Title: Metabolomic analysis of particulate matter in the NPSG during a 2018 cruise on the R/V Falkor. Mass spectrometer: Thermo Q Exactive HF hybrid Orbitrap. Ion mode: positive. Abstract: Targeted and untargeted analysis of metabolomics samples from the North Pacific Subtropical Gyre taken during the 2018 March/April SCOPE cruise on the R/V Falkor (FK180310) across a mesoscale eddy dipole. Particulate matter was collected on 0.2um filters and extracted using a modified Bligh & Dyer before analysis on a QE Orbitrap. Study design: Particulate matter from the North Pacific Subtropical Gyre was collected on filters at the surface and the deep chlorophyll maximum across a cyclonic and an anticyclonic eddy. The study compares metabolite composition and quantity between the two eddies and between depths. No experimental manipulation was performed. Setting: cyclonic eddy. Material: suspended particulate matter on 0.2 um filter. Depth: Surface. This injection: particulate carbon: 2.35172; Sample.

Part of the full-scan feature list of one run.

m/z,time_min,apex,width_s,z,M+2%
270.885,0.15,1.2e5,19,-,-
448.291,0.15,1.0e5,34,-,-
276.181,0.16,3.3e5,54,-,-
294.191,0.16,2.9e5,49,-,-
60.045,0.16,2.2e5,12,-,-
316.212,0.16,2.0e5,67,-,-
396.874,0.16,1.9e5,18,-,-
253.105,0.16,1.6e5,122,-,-
292.212,0.16,1.4e5,28,-,-
304.212,0.16,1.3e5,75,-,-
310.878,0.16,1.2e5,11,-,-
237.110,0.16,9.9e4,56,-,-
280.264,0.16,9.1e4,16,-,-
80.954,0.16,9.0e4,28,-,-
322.223,0.16,8.3e4,23,-,-
138.055,0.16,8.1e4,36,-,-
196.097,0.16,6.6e4,8,-,-
262.165,0.18,2.9e5,304,-,-
164.921,0.18,2.2e5,38,-,-
348.238,0.18,2.0e5,57,-,-
274.202,0.18,1.5e5,39,-,-
406.244,0.18,1.5e5,75,-,-
266.866,0.18,9.6e4,13,-,-
344.207,0.18,9.4e4,52,-,-
197.154,0.18,8.5e4,12,-,-
283.283,0.18,6.1e4,8,-,-
364.233,0.19,3.7e5,75,-,-
320.207,0.19,3.6e5,119,-,-
362.218,0.19,3.5e5,79,1,-
290.196,0.19,3.2e5,57,-,-
352.233,0.19,3.1e5,55,-,-
358.880,0.19,3.0e5,56,-,-
334.223,0.19,2.9e5,53,-,-
346.223,0.19,2.5e5,63,-,-
318.228,0.19,1.8e5,50,-,-
390.249,0.19,1.8e5,67,-,-
228.910,0.19,1.6e5,23,-,-
392.265,0.19,1.5e5,37,-,-
464.845,0.19,1.5e5,49,-,-
311.147,0.19,1.3e5,118,-,-
378.249,0.19,1.3e5,76,-,-
404.264,0.19,1.2e5,68,-,-
204.913,0.19,1.2e5,33,-,-
336.238,0.19,1.1e5,43,-,-
450.270,0.19,9.2e4,7,-,-
374.254,0.19,9.1e4,70,-,-
362.254,0.19,9.1e4,14,-,-
332.243,0.19,8.7e4,54,-,-
388.269,0.19,7.2e4,15,-,-
216.160,0.19,7.1e4,10,-,-
98.069,0.19,6.1e4,8,-,-
332.207,0.21,2.1e5,75,-,-
80.949,0.21,1.8e5,53,-,-
186.918,0.21,9.3e4,21,-,-
464.286,0.21,7.0e4,32,-,-
225.124,0.21,6.3e4,7,-,-
404.228,0.21,5.8e4,15,-,-
160.901,0.22,1.7e5,33,-,-
112.087,0.22,6.4e4,5,-,-
172.097,0.22,6.4e4,17,-,-
376.233,0.24,2.1e5,425,-,-
149.014,0.24,1.3e5,37,-,-
422.275,0.24,9.9e4,54,-,-
410.275,0.24,8.8e4,56,-,-
406.280,0.24,8.5e4,30,-,-
146.081,0.24,7.2e4,8,-,-
94.066,0.25,3.1e5,17,-,-
102.092,0.25,2.2e5,302,-,-
169.980,0.25,1.9e5,38,-,-
129.333,0.25,1.1e5,37,-,-
295.152,0.25,1.1e5,101,-,-
388.233,0.25,8.0e4,76,-,-
358.223,0.25,6.4e4,6,-,-
128.576,0.27,1.3e5,37,-,-
149.117,0.27,1.3e5,78,-,-
334.944,0.27,1.0e5,69,-,-
402.249,0.27,7.4e4,77,-,-
90.092,0.27,7.4e4,225,-,-
136.076,0.29,2.1e5,25,-,-
330.228,0.29,8.1e4,42,-,-
276.217,0.29,5.6e4,6,-,-
108.081,0.30,1.6e5,37,-,-
390.212,0.30,7.6e4,97,-,-
383.205,0.30,7.3e4,15,-,-
307.194,0.30,6.8e4,14,-,-
153.102,0.30,6.2e4,19,-,-
116.107,0.32,3.1e5,208,-,-
188.942,0.32,1.4e5,100,-,-
330.191,0.32,9.6e4,50,-,-
385.184,0.32,9.1e4,78,-,-
273.133,0.32,6.4e4,19,-,-
420.259,0.33,1.4e5,92,-,-
400.916,0.33,6.8e4,43,-,-
130.065,0.33,6.4e4,6,-,-
410.239,0.33,5.5e4,20,-,-
209.154,0.33,5.5e4,10,-,-
60.065,0.33,5.2e4,14,-,-
104.009,0.35,1.2e5,49,-,-
293.910,0.35,7.6e4,53,-,-
185.154,0.35,7.1e4,12,-,-
374.856,0.35,6.9e4,29,-,-
209.973,0.35,6.2e4,13,-,-
315.142,0.35,4.8e4,5,-,-
398.873,0.36,1.5e5,47,-,-
228.934,0.36,1.0e5,67,-,-
319.195,0.36,7.0e4,12,-,-
213.099,0.36,5.5e4,13,-,-
202.922,0.38,1.6e5,68,-,-
152.082,0.38,6.0e4,5,-,-
332.901,0.38,5.4e4,16,-,-
293.136,0.41,7.3e4,28,-,-
246.134,0.41,5.9e4,11,-,-
294.906,0.42,8.0e4,54,-,-
353.236,0.42,5.2e4,7,-,-
427.231,0.42,4.3e4,4,-,-
268.894,0.44,1.2e5,56,-,-
387.200,0.44,7.0e4,113,-,-
226.180,0.44,5.6e4,6,-,-
358.222,0.45,7.3e4,34,-,-
126.092,0.45,4.7e4,11,-,-
438.270,0.47,7.7e4,103,-,-
350.254,0.47,5.7e4,10,-,-
194.085,0.47,5.5e4,9,-,-
140.107,0.47,5.2e4,8,-,-
136.112,0.48,1.4e5,120,-,-
266.866,0.48,5.7e4,15,-,-
570.808,0.48,4.8e4,8,-,-
247.167,0.50,6.7e4,76,-,-
280.176,0.50,5.2e4,15,-,-
129.091,0.51,5.8e4,15,-,-
165.128,0.53,5.8e4,7,-,-
120.941,0.54,5.6e4,10,-,-
337.206,0.57,6.4e4,82,-,-
432.259,0.57,5.8e4,15,-,-
226.107,0.57,5.5e4,8,-,-
418.280,0.57,4.9e4,11,-,-
105.043,0.59,2.4e5,42,-,-
335.978,0.59,9.3e4,82,-,-
152.128,0.59,5.0e4,9,-,-
118.123,0.59,5.0e4,9,-,-
139.087,0.60,6.8e4,11,-,-
147.117,0.60,5.4e4,5,-,-
127.112,0.60,4.6e4,7,-,-
335.189,0.60,4.6e4,9,-,-
357.968,0.62,7.6e4,29,-,-
161.096,0.62,6.3e4,27,-,-
93.041,0.62,6.1e4,95,-,-
225.123,0.62,6.1e4,53,-,-
381.189,0.62,6.0e4,28,-,-
60.065,0.62,4.9e4,14,-,-
106.972,0.63,1.0e5,54,-,-
105.045,0.63,5.5e4,10,-,-
163.076,0.63,5.0e4,11,-,-
140.107,0.63,4.6e4,19,-,-
398.994,0.65,1.1e5,62,-,-
288.217,0.65,5.8e4,7,-,-
245.139,0.65,5.8e4,5,-,-
355.173,0.65,5.6e4,24,-,-
153.102,0.65,5.2e4,6,-,-
323.147,0.65,5.2e4,23,-,-
294.952,0.66,2.2e5,99,-,-
363.221,0.66,6.9e4,14,-,-
268.155,0.66,6.6e4,10,-,-
362.254,0.66,5.6e4,28,-,-
112.087,0.66,5.0e4,7,-,-
84.056,0.66,5.0e4,8,-,-
113.097,0.66,4.8e4,5,-,-
103.956,0.68,5.5e4,8,-,-
123.092,0.71,1.3e5,297,-,-
113.071,0.71,5.9e4,15,-,-
404.228,0.71,5.9e4,78,-,-
191.029,0.72,7.7e4,92,-,-
63.064,0.72,5.4e4,25,-,-
383.205,0.74,6.9e4,65,-,-
137.107,0.74,5.5e4,22,-,-
374.856,0.74,5.4e4,9,-,-
280.176,0.74,5.3e4,5,-,-
161.999,0.75,7.1e4,100,-,-
152.128,0.75,6.0e4,8,-,-
222.149,0.77,5.2e4,16,-,-
203.956,0.79,5.5e4,21,-,-
425.215,0.79,4.9e4,11,-,-
434.275,0.80,5.9e4,46,-,-
365.237,0.82,6.1e4,7,-,-
318.028,0.82,5.4e4,6,-,-
227.090,0.83,5.0e4,9,-,-
162.929,0.85,1.0e5,141,-,-
307.194,0.85,5.1e4,9,-,-
153.102,0.85,4.9e4,7,-,-
122.072,0.86,6.0e4,12,-,-
138.055,0.86,5.7e4,5,-,-
187.945,0.88,1.2e5,100,-,-
399.200,0.88,7.3e4,118,-,-
142.939,0.88,7.1e4,46,-,-
383.400,0.88,5.0e4,7,-,-
357.968,0.89,6.3e4,25,-,-
329.196,0.89,5.4e4,47,-,-
321.210,0.89,5.3e4,8,-,-
106.066,0.89,5.1e4,25,-,-
287.089,0.92,8.4e4,111,-,-
84.056,0.92,6.0e4,20,-,-
330.228,0.94,6.9e4,16,-,-
313.997,0.95,1.2e5,116,-,-
187.144,0.95,5.9e4,29,-,-
365.236,0.95,5.8e4,6,-,-
128.576,0.97,4.9e4,5,-,-
102.128,0.97,4.6e4,16,-,-
293.136,0.98,6.8e4,39,-,-
319.195,0.98,5.3e4,34,-,-
309.169,0.98,4.7e4,9,-,-
89.060,0.98,4.5e4,10,-,-
367.173,1.00,6.1e4,39,-,-
315.142,1.00,5.2e4,21,-,-
80.954,1.00,4.5e4,10,-,-
345.131,1.01,6.5e4,48,-,-
288.217,1.01,6.0e4,16,-,-
464.286,1.01,5.0e4,9,-,-
216.123,1.01,4.8e4,8,-,-
434.239,1.03,4.9e4,8,-,-
117.103,1.04,4.4e4,9,-,-
121.973,1.06,8.2e4,177,-,-
138.055,1.06,5.3e4,13,-,-
137.107,1.06,5.0e4,36,-,-
137.060,1.06,4.8e4,8,-,-
355.174,1.07,5.2e4,9,-,-
113.071,1.07,4.8e4,47,-,-
400.916,1.07,4.8e4,8,-,-
363.221,1.07,4.7e4,12,-,-
322.223,1.07,4.3e4,11,-,-
223.096,1.10,5.0e4,5,-,-
267.121,1.12,1.3e5,304,-,-
140.082,1.12,6.2e4,51,-,-
268.155,1.12,5.3e4,28,-,-
299.185,1.12,5.3e4,9,-,-
158.027,1.12,4.8e4,5,-,-
318.028,1.12,4.4e4,4,-,-
271.191,1.13,5.1e4,6,-,-
119.090,1.13,4.6e4,13,-,-
383.400,1.13,4.6e4,5,-,-
122.970,1.15,8.5e4,176,-,-
73.532,1.15,6.1e4,33,-,-
227.090,1.15,4.6e4,24,-,-
256.155,1.16,4.3e4,14,-,-
101.080,1.18,7.7e4,284,-,-
139.086,1.20,5.8e4,35,-,-
332.171,1.20,4.9e4,24,-,-
448.255,1.20,4.9e4,32,-,-
434.239,1.21,5.2e4,30,-,-
331.175,1.21,4.8e4,12,-,-
288.217,1.21,4.7e4,21,-,-
292.139,1.23,4.6e4,18,-,-
323.147,1.24,4.4e4,11,-,-
118.123,1.29,6.0e4,19,-,-
96.958,1.29,5.9e4,87,-,-
149.014,1.29,4.5e4,9,-,-
102.128,1.29,4.4e4,14,-,-
415.195,1.29,4.3e4,5,-,-
138.055,1.30,5.1e4,20,-,-
152.082,1.32,6.0e4,65,-,-
321.211,1.32,4.6e4,5,-,-
221.154,1.32,4.6e4,11,-,-
317.160,1.32,4.4e4,8,-,-
83.086,1.32,4.3e4,19,-,-
357.152,1.33,5.8e4,68,-,-
187.144,1.33,5.7e4,26,-,-
167.118,1.33,5.6e4,21,-,-
173.117,1.33,4.6e4,19,-,-
172.116,1.33,4.5e4,24,-,-
157.122,1.33,4.5e4,7,-,-
183.113,1.35,5.8e4,26,-,-
335.190,1.35,5.3e4,30,-,-
322.222,1.35,5.0e4,8,-,-
87.056,1.35,4.8e4,27,-,-
309.168,1.35,4.8e4,13,-,-
285.030,1.35,4.4e4,15,-,-
89.060,1.40,4.4e4,10,-,-
336.238,1.41,4.6e4,15,-,-
184.097,1.41,4.3e4,11,-,-
71.050,1.43,4.7e4,12,-,-
165.071,1.47,4.7e4,12,-,-
126.092,1.47,4.6e4,11,-,-
117.103,1.47,4.4e4,8,-,-
147.984,1.49,4.6e4,17,-,-
336.326,1.50,5.1e4,35,-,-
388.233,1.52,4.8e4,16,-,-
353.157,1.54,9.0e4,9,-,-
331.175,1.54,5.3e4,18,-,-
222.149,1.55,6.5e4,71,-,-
355.174,1.55,6.5e4,47,-,-
415.212,1.55,6.3e4,5,-,-
122.547,1.55,5.4e4,12,-,-
432.239,1.57,5.0e4,6,-,-
309.131,1.58,1.0e5,22,-,-
320.171,1.60,1.2e5,267,-,-
281.174,1.60,4.5e4,9,-,-
101.108,1.60,4.4e4,12,-,-
259.148,1.61,1.0e5,6,-,-
158.027,1.61,9.4e4,21,-,-
84.056,1.61,5.6e4,5,-,-
280.176,1.63,2.4e5,8,-,-
255.159,1.63,1.6e5,43,-,-
272.186,1.63,1.2e5,33,-,-
231.116,1.63,1.1e5,20,-,-
192.138,1.63,9.9e4,18,-,-
318.112,1.63,8.3e4,7,-,-
141.001,1.63,5.7e4,6,-,-
317.160,1.63,4.3e4,7,-,-
263.149,1.65,1.6e5,6,-,-
228.196,1.65,1.2e5,257,-,-
207.138,1.65,7.1e4,229,-,-
105.045,1.65,5.5e4,20,-,-
173.081,1.65,5.1e4,14,-,-
293.136,1.65,4.7e4,13,-,-
98.985,1.66,4.0e5,6,-,-
211.110,1.66,1.7e5,7,-,-
219.123,1.66,1.4e5,6,-,-
255.073,1.66,8.3e4,4,-,-
140.011,1.66,8.3e4,5,-,-
233.092,1.66,5.2e4,4,-,-
236.149,1.68,2.1e5,7,-,-
149.060,1.68,6.5e4,33,-,-
294.155,1.68,4.5e4,7,-,-
163.133,1.69,8.3e4,9,-,-
345.131,1.71,6.1e4,22,-,-
271.191,1.71,4.9e4,20,-,-
330.228,1.71,4.6e4,11,-,-
520.333,1.72,1.5e5,7,-,-
220.133,1.72,8.5e4,8,-,-
216.123,1.72,5.2e4,22,-,-
83.086,1.72,4.6e4,7,-,-
476.307,1.74,2.7e5,7,-,-
177.128,1.74,1.3e5,226,-,-
462.272,1.74,7.2e4,8,-,-
221.117,1.74,6.6e4,21,-,-
358.260,1.74,5.6e4,11,-,-
235.133,1.74,4.8e4,9,-,-
172.133,1.77,2.2e5,24,-,-
140.107,1.77,4.5e4,7,-,-
110.105,1.77,4.4e4,8,-,-
194.154,1.79,1.4e5,12,-,-
418.245,1.79,1.1e5,11,-,-
374.218,1.79,1.0e5,27,-,-
239.164,1.79,9.1e4,52,-,-
147.117,1.79,8.7e4,260,-,-
371.228,1.79,8.5e4,6,-,-
288.217,1.79,5.6e4,7,-,-
165.071,1.79,5.6e4,9,-,-
289.165,1.79,5.3e4,7,-,-
99.092,1.80,1.7e5,7,-,-
193.144,1.80,8.3e4,5,-,-
112.062,1.80,5.9e4,4,-,-
329.196,1.80,5.6e4,15,-,-
309.168,1.80,5.3e4,21,-,-
318.155,1.80,5.2e4,22,-,-
161.133,1.80,4.7e4,18,-,-
434.239,1.80,4.6e4,16,-,-
84.056,1.80,4.5e4,9,-,-
169.122,1.82,1.3e5,32,-,-
107.050,1.82,4.9e4,11,-,-
327.202,1.83,2.9e5,7,-,-
266.173,1.83,1.6e5,7,-,-
289.249,1.83,8.3e4,4,-,-
273.170,1.83,6.3e4,64,-,-
358.222,1.83,5.8e4,61,-,-
331.175,1.85,4.7e4,8,-,-
187.144,1.87,1.7e5,18,-,-
177.091,1.87,9.0e4,218,-,-
167.154,1.87,7.5e4,174,-,-
376.197,1.87,5.9e4,12,-,-
367.173,1.87,5.3e4,49,-,-
138.055,1.87,5.3e4,20,-,-
152.107,1.88,1.2e5,259,-,-
305.157,1.88,9.1e4,6,-,-
124.112,1.88,6.9e4,20,-,-
299.185,1.88,5.0e4,40,-,-
137.133,1.88,4.8e4,38,-,-
172.105,1.90,5.5e4,5,-,-
383.205,1.90,5.1e4,21,-,-
143.107,1.91,8.0e4,47,-,-
281.137,1.91,6.4e4,134,-,-
153.102,1.91,6.3e4,175,-,-
140.107,1.93,5.3e4,7,-,-
212.165,1.94,2.1e5,7,-,-
261.132,1.94,1.7e5,11,-,-
230.175,1.94,1.3e5,9,-,-
161.096,1.94,9.1e4,232,-,-
319.195,1.94,5.3e4,26,-,-
83.086,1.94,5.0e4,7,-,-
188.958,1.96,2.3e5,7,-,-
190.957,1.96,2.3e5,7,-,-
397.912,1.96,2.2e5,7,-,-
399.912,1.96,2.1e5,7,-,-
147.931,1.96,9.9e4,6,-,-
149.931,1.96,8.7e4,4,-,-
172.116,1.98,5.0e4,7,-,-
152.128,2.01,4.1e5,5,-,-
125.096,2.01,2.9e5,262,-,-
117.091,2.01,2.1e5,5,-,-
117.103,2.01,1.8e5,6,-,-
185.117,2.01,1.6e5,251,-,-
